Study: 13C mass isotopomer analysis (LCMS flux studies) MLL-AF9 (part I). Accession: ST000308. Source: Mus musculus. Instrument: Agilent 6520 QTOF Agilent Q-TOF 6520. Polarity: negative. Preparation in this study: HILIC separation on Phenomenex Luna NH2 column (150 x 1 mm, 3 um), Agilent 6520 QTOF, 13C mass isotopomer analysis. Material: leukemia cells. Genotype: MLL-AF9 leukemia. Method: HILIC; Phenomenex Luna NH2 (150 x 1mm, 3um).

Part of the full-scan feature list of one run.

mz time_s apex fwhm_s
293.888 1537 1.3e3 15
217.002 1541 1.5e3 39
195.808 1541 1.4e3 16
275.934 1545 1.6e3 37
275.932 1546 1.3e3 12
255.824 1547 1.5e3 6
310.903 1549 2.2e3 10
333.916 1550 1.2e3 20
634.247 1557 2.4e3 39
636.245 1561 1.2e3 48
209.933 1563 1.3e3 27
263.005 1564 3.2e3 157
174.059 1565 1.2e3 8
195.031 1568 1.4e3 23
234.921 1570 5.3e3 156
294.887 1574 1.5e3 10
156.944 1576 4.2e3 184
472.247 1576 1.3e3 9
274.880 1577 2.1e3 52
233.924 1578 5.2e3 335
274.880 1579 2.2e3 27
380.907 1579 1.5e3 4
249.034 1579 1.3e3 54
219.844 1580 2.6e3 31
160.841 1581 2.8e3 215
364.888 1582 1.5e3 48
664.317 1583 4.5e3 11
293.890 1583 2.1e3 35
294.889 1583 1.8e3 24
155.946 1584 5.4e3 260
195.810 1584 2.5e3 34
437.109 1584 1.3e3 11
352.856 1584 1.2e3 116
255.821 1585 2.1e3 27
310.901 1586 3.7e3 40
247.040 1586 3.5e3 83
221.841 1586 1.7e3 28
119.030 1587 2.8e3 15
257.818 1587 2.1e3 25
527.277 1588 1.8e3 34
693.338 1588 1.8e3 17
619.303 1588 1.2e3 9
308.185 1589 1.3e3 6
719.345 1589 1.3e3 19
370.868 1589 1.2e3 50
197.807 1590 2.8e3 153
486.247 1590 2.2e3 16
137.935 1590 2.1e3 33
721.343 1590 1.6e3 19
678.319 1590 1.5e3 12
635.340 1590 1.4e3 7
648.308 1590 1.3e3 9
268.155 1591 4.8e3 6
707.355 1591 2.7e3 22
634.262 1591 1.8e3 19
703.342 1591 1.7e3 12
304.134 1591 1.6e3 6
692.341 1591 1.6e3 18
737.355 1591 1.5e3 16
736.361 1591 1.4e3 12
708.350 1591 1.4e3 24
616.244 1591 1.4e3 7
680.324 1592 2.0e3 15
662.331 1592 1.8e3 15
683.337 1592 1.7e3 32
725.352 1592 1.6e3 24
695.333 1592 1.6e3 26
679.343 1592 1.5e3 21
713.341 1592 1.4e3 26
696.316 1592 1.4e3 11
698.346 1592 1.3e3 22
690.351 1592 1.2e3 27
705.345 1593 2.1e3 15
739.354 1593 1.8e3 23
709.352 1593 1.8e3 26
723.354 1593 1.8e3 25
769.361 1593 1.4e3 11
856.412 1593 1.3e3 10
696.328 1593 1.2e3 16
329.231 1594 1.9e3 7
451.305 1594 1.6e3 4
677.345 1594 1.6e3 30
767.367 1594 1.3e3 27
676.337 1594 1.2e3 12
618.328 1594 1.2e3 7
637.339 1594 1.2e3 29
665.332 1595 2.1e3 45
479.295 1595 1.8e3 4
711.340 1595 1.7e3 24
738.350 1595 1.6e3 5
681.338 1595 1.6e3 54
165.040 1595 1.6e3 12
781.391 1595 1.4e3 19
329.151 1595 1.4e3 7
661.369 1596 3.1e3 44
691.348 1596 2.4e3 28
309.172 1596 1.8e3 7
477.265 1596 1.7e3 39
855.427 1596 1.6e3 21
727.360 1596 1.5e3 12
465.283 1596 1.5e3 15
617.347 1596 1.2e3 6
839.414 1597 1.6e3 23
675.343 1597 1.5e3 30
769.371 1597 1.4e3 23
838.419 1597 1.3e3 21
710.349 1597 1.3e3 17
947.438 1597 1.2e3 21
753.375 1598 2.3e3 36
699.350 1598 1.8e3 11
697.346 1599 2.3e3 48
689.351 1599 2.2e3 33
875.412 1599 1.5e3 22
174.058 1599 1.3e3 116
710.338 1599 1.3e3 13
837.423 1600 2.2e3 23
486.250 1600 2.2e3 65
516.277 1600 1.3e3 18
461.271 1600 1.2e3 21
472.246 1601 2.2e3 25
635.352 1601 1.9e3 50
699.356 1601 1.8e3 36
545.285 1601 1.4e3 23
313.236 1601 1.4e3 7
470.254 1602 3.6e3 59
663.345 1602 2.4e3 40
458.221 1602 1.7e3 72
330.975 1602 1.3e3 6
504.271 1602 1.3e3 45
693.345 1602 1.2e3 5
489.274 1603 2.8e3 61
351.229 1603 2.2e3 6
755.372 1603 2.0e3 37
873.409 1603 1.3e3 33
315.253 1604 4.2e3 7
517.268 1604 2.2e3 54
1030.357 1604 2.0e3 7
929.432 1604 1.7e3 14
273.153 1605 5.2e3 8
514.672 1605 4.6e3 8
503.273 1605 3.7e3 60
199.169 1605 2.3e3 9
505.271 1605 1.9e3 57
380.977 1605 1.6e3 8
269.212 1605 1.5e3 8
499.276 1605 1.3e3 28
545.295 1605 1.2e3 7
501.664 1605 1.2e3 8
121.037 1606 2.2e3 5
444.972 1606 1.4e3 4
291.060 1608 1.9e3 14
471.257 1608 1.3e3 42
514.290 1608 1.3e3 39
487.280 1609 4.9e3 56
494.968 1609 1.6e3 6
433.293 1609 1.4e3 52
297.240 1609 1.3e3 11
791.352 1609 1.3e3 20
430.977 1609 1.2e3 7
472.248 1610 2.0e3 52
516.276 1610 1.4e3 7
515.677 1610 1.4e3 13
455.132 1611 4.4e3 10
513.293 1611 2.7e3 54
488.271 1611 1.7e3 61
664.337 1611 1.7e3 20
349.023 1611 1.7e3 15
117.037 1611 1.4e3 12
439.287 1612 2.8e3 6
349.075 1612 1.9e3 15
447.014 1612 1.8e3 9
679.214 1612 1.3e3 6
563.116 1613 2.1e3 6
531.284 1613 1.8e3 68
447.019 1613 1.6e3 15
565.115 1613 1.2e3 5
353.012 1614 2.3e3 7
253.216 1615 2.5e3 7
467.312 1615 1.6e3 7
241.216 1616 4.9e3 9
279.231 1616 3.1e3 7
324.071 1616 1.9e3 8
401.192 1616 1.3e3 33
417.189 1616 1.2e3 20
223.027 1617 5.4e3 10
239.059 1617 5.2e3 11
403.045 1617 1.7e3 11
527.277 1617 1.4e3 52
365.100 1617 1.4e3 6
594.962 1617 1.3e3 9
446.238 1618 1.3e3 19
328.168 1618 1.2e3 9
415.178 1620 1.4e3 74
358.154 1620 1.4e3 24
515.280 1621 3.0e3 66
501.264 1621 2.9e3 65
644.958 1621 1.4e3 7
351.221 1621 1.2e3 8
249.159 1622 3.6e3 12
499.280 1622 1.9e3 36
281.247 1623 6.0e3 10
293.176 1623 3.4e3 16
210.931 1623 2.0e3 18
221.840 1623 1.8e3 23
312.907 1623 1.7e3 22
431.174 1623 1.3e3 18
543.286 1623 1.2e3 34
502.256 1624 2.0e3 53
292.889 1624 1.9e3 12
257.818 1624 1.6e3 31
664.331 1624 1.6e3 24
460.229 1624 1.5e3 20
388.127 1624 1.5e3 20
474.229 1624 1.2e3 12
247.038 1625 4.5e3 8
219.844 1625 2.2e3 17
694.957 1625 1.6e3 7
331.102 1625 1.6e3 20
255.821 1625 1.6e3 25
249.972 1625 1.4e3 21
191.055 1625 1.2e3 11
348.113 1625 1.2e3 6
423.052 1626 3.9e3 12
269.247 1626 2.9e3 9
463.039 1626 2.6e3 9
397.077 1626 2.5e3 8
307.193 1626 2.5e3 7
425.056 1626 2.1e3 6
497.284 1626 1.5e3 12
397.013 1626 1.3e3 6
299.077 1626 1.3e3 4
529.287 1627 2.8e3 51
337.205 1627 1.2e3 4
236.178 1628 1.5e3 21
336.896 1628 1.2e3 20
259.920 1629 1.8e3 30
663.350 1629 1.7e3 9
199.804 1629 1.5e3 70
330.918 1630 2.3e3 23
274.051 1630 1.5e3 23
271.154 1631 2.8e3 22
234.923 1631 1.2e3 22
289.062 1632 2.3e3 15
638.203 1632 1.6e3 5
263.004 1632 1.2e3 24
513.067 1633 2.3e3 9
515.067 1633 1.5e3 9
306.074 1633 1.4e3 53
348.094 1634 1.8e3 9
387.063 1635 4.2e3 11
349.087 1635 2.5e3 11
635.347 1635 1.5e3 18
559.176 1635 1.4e3 19
387.060 1636 3.6e3 12
734.496 1636 2.7e3 19
587.106 1636 1.4e3 31
347.089 1637 6.1e3 10
232.925 1637 3.8e3 7
649.207 1637 2.4e3 15
423.086 1637 1.5e3 8
497.061 1637 1.2e3 16
569.099 1638 1.6e3 7
651.201 1638 1.6e3 15
1140.076 1638 1.5e3 17
663.453 1638 1.3e3 35
957.510 1639 4.3e3 16
735.498 1639 1.4e3 13
483.134 1640 3.5e3 25
345.082 1640 2.7e3 7
368.246 1640 1.2e3 8
547.094 1641 5.4e3 13
503.092 1641 2.7e3 20
517.261 1641 2.2e3 7
1140.576 1642 1.7e3 17
472.250 1642 1.3e3 10
343.085 1643 3.4e3 11
345.074 1643 3.4e3 12
493.103 1643 1.8e3 12
820.473 1643 1.7e3 13
525.130 1644 3.5e3 20
966.005 1645 1.3e3 30
818.473 1646 3.2e3 19
897.286 1646 1.6e3 11
425.056 1646 1.4e3 15
673.480 1647 2.8e3 20
818.582 1647 2.3e3 21
515.273 1647 1.9e3 9
1141.082 1647 1.4e3 19
526.133 1647 1.4e3 16
236.175 1647 1.3e3 20
819.305 1648 3.5e3 9
793.307 1648 2.8e3 9
862.554 1648 1.4e3 12
269.066 1648 1.3e3 10
453.158 1648 1.2e3 18
451.159 1649 5.2e3 13
452.160 1649 2.7e3 13
898.287 1649 1.5e3 18
160.839 1649 1.3e3 11
134.893 1650 5.5e3 149
176.045 1650 1.6e3 72
569.094 1651 1.5e3 29
601.107 1651 1.3e3 12
331.264 1652 1.7e3 11
884.452 1653 1.4e3 10
868.487 1654 2.3e3 26
561.253 1654 1.9e3 6
607.056 1655 3.8e3 18
274.053 1655 1.2e3 11
599.103 1656 4.6e3 27
623.100 1656 1.6e3 16
793.166 1656 1.3e3 9
848.550 1657 4.3e3 26
617.119 1657 4.0e3 17
621.113 1657 2.5e3 11
619.129 1657 2.1e3 20
423.091 1657 1.9e3 155
671.123 1657 1.9e3 14
174.956 1657 1.8e3 56
814.541 1657 1.4e3 23
326.187 1657 1.2e3 51
419.083 1658 5.7e3 12
457.064 1658 5.6e3 10
715.067 1658 2.9e3 7
979.520 1658 1.2e3 14
884.458 1658 1.2e3 18
311.167 1659 5.2e3 57
405.033 1659 1.4e3 15
705.992 1659 1.4e3 14
261.056 1659 1.2e3 18
194.906 1660 1.9e3 20
601.117 1660 1.6e3 10
419.250 1660 1.6e3 31
731.083 1660 1.4e3 12
482.171 1660 1.4e3 7
533.046 1660 1.2e3 8
713.062 1661 3.2e3 13
717.076 1661 1.7e3 8
870.488 1661 1.6e3 28
889.577 1662 2.7e3 13
885.543 1662 1.6e3 21
823.545 1662 1.5e3 38
699.495 1663 5.9e3 31
861.544 1663 4.1e3 26
671.140 1664 2.7e3 11
958.517 1665 3.8e3 25
136.891 1665 2.2e3 110
790.542 1665 2.0e3 39
844.490 1666 5.1e3 35
613.160 1666 4.7e3 13
959.516 1667 2.4e3 18
330.916 1667 1.5e3 32
860.460 1668 2.4e3 31
959.522 1669 2.0e3 33
437.267 1669 1.9e3 31
227.200 1669 1.6e3 30
343.084 1670 2.1e3 9
862.543 1670 1.9e3 13
946.009 1670 1.5e3 7
809.513 1670 1.4e3 29
912.565 1671 1.2e3 36
872.572 1672 3.3e3 40
791.165 1672 2.0e3 23
851.136 1672 1.9e3 23
554.195 1672 1.3e3 16
849.550 1673 5.5e3 42
483.152 1673 1.5e3 10
808.509 1674 2.3e3 33
400.053 1674 1.8e3 132
763.170 1674 1.5e3 21
465.280 1674 1.3e3 15
444.232 1675 2.0e3 19
585.106 1675 1.3e3 16
762.539 1675 1.2e3 5
271.098 1676 2.2e3 44
674.128 1676 1.4e3 25
792.167 1676 1.3e3 34
739.512 1676 1.3e3 10
946.012 1677 1.5e3 32
851.554 1677 1.2e3 44
871.569 1678 5.9e3 38
730.113 1678 3.7e3 25
345.085 1678 3.2e3 33
873.579 1678 1.9e3 36
268.154 1678 1.4e3 123
468.126 1678 1.2e3 14
327.175 1678 1.2e3 16
594.144 1679 1.7e3 5
651.134 1679 1.6e3 24
797.147 1679 1.3e3 39
330.076 1679 1.3e3 16
388.129 1679 1.2e3 18
580.110 1680 3.4e3 5
673.123 1680 2.0e3 46
911.564 1680 1.7e3 47
789.080 1681 2.5e3 26
330.918 1681 1.5e3 56
133.052 1681 1.2e3 78
847.565 1682 4.3e3 48
731.109 1682 2.5e3 29
